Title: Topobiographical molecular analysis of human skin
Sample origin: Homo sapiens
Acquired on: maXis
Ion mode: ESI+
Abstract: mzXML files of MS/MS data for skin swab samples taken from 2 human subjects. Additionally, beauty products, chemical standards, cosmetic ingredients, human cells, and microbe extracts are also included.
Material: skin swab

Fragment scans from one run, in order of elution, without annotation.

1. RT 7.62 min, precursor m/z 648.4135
133.085	37
337.103	999
338.106	170
365.140	53
567.449	33
568.448	30
645.465	63
645.966	120
646.466	89

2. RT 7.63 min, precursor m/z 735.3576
135.119	163
163.109	151
283.108	221
327.199	157
571.421	174
615.442	999
616.450	250
634.462	581
635.457	285
733.444	267

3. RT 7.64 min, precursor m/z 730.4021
133.086	47
308.856	51
337.105	146
338.108	49
353.227	49
366.137	53
615.440	98
633.453	999
634.456	421
635.464	96

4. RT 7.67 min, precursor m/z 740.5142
99.047	158
115.111	181
298.738	205
309.277	999
310.279	625
338.105	199
365.126	181
365.167	181
723.529	216
737.410	292

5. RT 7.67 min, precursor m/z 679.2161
337.103	655
338.108	62
365.134	999
366.137	269

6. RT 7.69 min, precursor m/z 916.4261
105.032	401
177.089	999
247.932	151
250.911	129
377.195	422
565.960	135
577.300	135
677.975	153
705.346	115
789.999	289

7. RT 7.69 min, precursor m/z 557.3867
133.083	327
227.033	336
268.996	398
371.101	539
372.108	398
439.246	336
548.898	999
549.401	698
549.905	371
551.371	389

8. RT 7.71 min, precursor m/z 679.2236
309.279	35
337.102	534
338.106	143
365.133	999
366.136	352
367.139	69

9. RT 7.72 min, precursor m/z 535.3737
113.134	377
124.078	420
133.082	406
174.904	362
337.101	579
494.366	377
511.023	593
526.881	999
527.380	753
529.359	463

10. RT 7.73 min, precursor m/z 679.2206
337.102	578
338.106	150
339.115	49
365.134	999
366.137	302

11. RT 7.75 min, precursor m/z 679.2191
337.103	499
338.105	105
339.108	31
365.133	999
366.136	277
367.139	57
676.487	44

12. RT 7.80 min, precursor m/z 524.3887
177.105	376
188.101	228
205.111	247
242.253	267
261.121	228
283.171	504
285.265	237
479.396	999
521.214	445
522.210	564
